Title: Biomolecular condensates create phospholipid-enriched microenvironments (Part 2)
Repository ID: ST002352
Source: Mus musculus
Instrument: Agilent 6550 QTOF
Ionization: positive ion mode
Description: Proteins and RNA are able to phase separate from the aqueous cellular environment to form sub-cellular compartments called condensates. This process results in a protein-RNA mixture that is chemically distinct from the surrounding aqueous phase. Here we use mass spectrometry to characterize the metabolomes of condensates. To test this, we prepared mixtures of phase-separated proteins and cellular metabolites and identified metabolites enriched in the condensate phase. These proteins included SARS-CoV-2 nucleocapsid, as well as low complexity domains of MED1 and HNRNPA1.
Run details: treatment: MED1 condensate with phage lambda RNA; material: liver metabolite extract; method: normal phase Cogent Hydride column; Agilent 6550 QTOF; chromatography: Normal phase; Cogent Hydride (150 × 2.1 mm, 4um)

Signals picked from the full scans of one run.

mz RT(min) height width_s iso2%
125.1 11.47 1.5e5 8 -
127.1 11.49 5.7e4 8 -
226.2 11.51 3.2e5 8 -
122.1 11.51 2.8e5 8 -
157.1 11.51 5.7e4 13 -
352.1 11.52 1.8e5 8 -
60.1 11.52 6.8e4 8 -
201.1 11.52 6.5e4 16 -
239.2 11.52 5.3e4 8 -
613.2 11.54 4.7e5 10 13
166.1 11.56 4.8e4 7 -
143.1 11.57 4.0e5 8 -
111.1 11.59 2.2e5 10 -
138.1 11.59 2.1e5 7 -
288.2 11.59 1.7e5 8 -
212.2 11.59 1.5e5 7 -
124.1 11.61 6.1e5 7 -
428.0 11.62 4.9e4 10 -
102.1 11.64 2.2e5 7 -
235.2 11.64 1.6e5 6 -
190.2 11.64 1.5e5 6 -
97.1 11.64 6.4e4 10 -
216.1 11.65 5.7e4 8 -
139.1 11.65 5.0e4 10 -
118.1 11.72 1.5e7 15 -
176.1 11.72 2.3e6 13 1
315.1 11.72 4.2e5 12 -
177.1 11.72 7.3e4 10 -
122.1 11.74 1.4e5 6 -
629.2 11.76 4.0e4 8 -
351.2 11.77 1.4e6 75 2
337.9 11.87 4.6e4 8 -
59.1 11.89 2.7e5 120 -
191.1 11.90 1.4e5 8 -
367.1 11.92 2.4e5 74 -
301.3 11.92 5.5e4 10 -
115.1 11.97 3.9e4 8 -
277.1 11.99 7.0e4 7 -
205.1 12.02 8.9e4 7 -
216.2 12.04 4.0e4 11 -
158.1 12.05 4.6e5 11 -
144.1 12.09 1.2e6 10 5
156.1 12.09 1.3e5 9 -
202.2 12.09 1.3e5 10 -
138.1 12.10 1.5e5 10 -
260.2 12.12 6.0e5 9 -
191.1 12.25 2.7e5 8 -
143.1 12.27 6.6e4 21 -
365.2 12.48 1.2e5 113 -
173.1 12.56 1.1e5 71 -
177.1 12.58 1.7e6 8 -
246.2 12.58 2.0e5 14 9
247.2 12.63 1.2e5 17 -
205.1 12.70 2.2e5 8 -
186.1 12.78 1.6e5 11 -
248.1 12.90 7.5e4 8 -
232.2 13.13 2.4e6 10 1
129.1 13.13 1.1e6 16 -
276.2 13.14 5.5e4 11 -
489.1 13.46 5.8e4 9 -
224.1 13.67 5.5e5 23 -
306.2 13.74 1.2e5 9 -
261.1 13.79 3.3e5 8 -
262.1 13.79 7.8e4 8 -
218.1 13.81 5.6e5 11 -
194.1 13.86 4.8e4 17 -
290.2 13.87 6.2e4 9 -
276.1 13.89 1.6e5 8 -
118.1 13.96 4.4e5 14 -
276.2 13.97 4.9e4 11 -
262.2 14.10 4.0e4 10 -
385.1 14.27 4.0e4 244 -
248.1 14.32 5.9e5 11 -
189.1 14.34 4.9e5 218 -
371.1 14.35 1.4e5 232 -
249.1 14.38 4.5e4 285 -
204.1 14.50 4.6e6 11 1
141.1 14.67 1.3e5 15 -
131.1 14.77 6.7e4 216 -
247.1 14.95 1.2e5 292 -
162.1 15.15 6.5e6 12 1
147.1 15.26 7.8e4 18 -
258.1 15.33 3.3e6 11 1
336.1 15.33 3.9e5 12 -
362.1 15.34 8.9e4 11 -
308.1 16.29 7.6e5 319 -
307.1 16.40 6.6e6 316 -
292.1 16.40 4.6e5 368 -
309.1 16.40 1.4e5 300 -
235.1 16.82 5.0e5 274 -
174.1 17.23 3.9e4 325 -
160.1 17.36 3.0e5 335 -
294.1 17.53 3.4e6 332 -
132.1 17.53 1.2e5 332 -
296.1 17.64 5.7e4 333 -
638.1 17.69 6.1e4 53 -
930.2 17.69 5.1e4 58 -
346.0 17.74 2.7e5 48 -
146.1 18.26 7.6e4 18 -
133.1 18.36 8.5e4 23 -
147.1 18.42 1.4e5 25 -
309.1 18.52 9.0e4 4 -
317.1 18.60 4.7e4 11 -
367.1 19.21 1.7e5 183 -
337.1 19.23 4.8e4 53 -
160.1 19.33 4.2e5 20 -
314.1 19.35 2.1e5 81 -
329.1 19.36 1.3e6 85 2
315.1 19.40 8.8e6 105 2
184.1 19.70 1.3e5 16 -
317.1 21.18 5.1e4 11 -
309.1 21.33 9.5e4 128 -
316.1 21.61 1.7e5 41 -
351.2 21.99 1.8e6 186 2
59.1 22.37 3.1e5 471 -
307.1 22.97 4.5e6 12 -
307.1 23.10 5.7e6 8 -
315.0 23.15 4.6e4 188 -
314.0 23.22 2.4e5 181 -
313.0 23.32 5.9e4 176 -
350.2 23.48 5.2e4 207 -
366.2 23.50 8.7e4 274 -
365.2 23.60 5.5e5 283 -
294.1 23.66 4.5e5 9 -
328.0 23.68 7.3e4 174 -
294.1 23.78 4.5e5 6 -
321.1 23.85 4.5e4 210 -
235.1 23.90 3.1e5 167 -
174.1 23.95 5.6e4 178 -
294.1 24.00 4.6e5 7 -
358.0 24.06 4.8e4 213 -
307.1 24.11 9.1e6 170 -
292.1 24.11 9.7e5 160 -
309.1 24.16 1.9e5 181 -
294.1 24.39 7.8e5 24 -
294.1 24.56 9.2e5 10 -
294.1 25.10 1.2e6 100 -
295.1 25.15 2.0e5 124 -
293.1 25.17 1.1e7 122 -
316.1 25.52 1.4e5 52 -
317.1 25.75 3.8e4 47 -
314.1 25.82 8.3e4 197 -
330.1 25.85 5.6e4 140 -
317.1 25.91 4.2e4 10 -
329.1 25.93 4.5e5 181 -
317.1 25.98 4.5e4 7 -
316.1 26.05 2.2e5 54 -
317.1 26.10 4.4e4 5 -
315.1 26.18 2.1e6 70 -
317.1 26.18 4.6e4 18 -
171.1 26.44 5.6e4 124 -
176.1 26.49 3.8e4 11 -
170.1 26.56 2.2e6 8 1
111.1 26.56 1.1e5 9 10
198.2 26.56 4.9e4 7 7
208.1 26.58 2.6e5 4 8
265.2 26.58 1.1e5 6 2
184.1 26.58 7.4e4 6 -
265.1 26.58 5.2e4 5 5
156.1 26.58 5.2e4 5 -
147.1 26.58 5.1e4 7 -
104.1 26.59 2.2e6 5 -
136.9 26.59 5.4e5 4 16
234.9 26.59 3.3e5 4 21
332.9 26.59 3.2e5 4 27
134.1 26.59 2.6e5 4 4
39.0 26.59 2.0e5 5 -
369.0 26.59 1.4e5 12 15
236.2 26.59 9.5e4 4 28
528.8 26.59 8.6e4 4 -
407.0 26.59 7.8e4 7 23
178.1 26.59 6.9e4 4 5
626.8 26.59 6.7e4 4 -
430.9 26.59 5.9e4 4 -
102.1 26.59 4.5e4 4 -
444.9 26.59 4.4e4 5 -
530.8 26.59 3.9e4 4 -
156.1 26.61 7.7e4 7 -
184.1 26.61 6.7e4 7 -
115.1 26.61 6.0e4 5 -
148.1 26.63 7.3e4 11 -
157.2 26.63 5.5e4 6 -
117.1 26.69 5.3e4 8 -
59.1 26.71 3.1e5 12 -
176.1 26.71 4.1e4 13 -
156.1 26.71 4.0e4 5 -
351.2 26.76 4.6e5 10 3
365.2 26.76 2.8e5 7 3
330.1 26.77 9.9e4 20 -
661.1 26.77 6.8e4 27 20
331.1 26.79 1.7e6 34 8
345.1 26.79 5.0e5 31 9
645.1 26.96 4.0e4 82 -
59.1 27.19 7.1e4 5 -
59.1 27.25 6.1e4 10 -
59.1 27.44 5.4e4 4 -
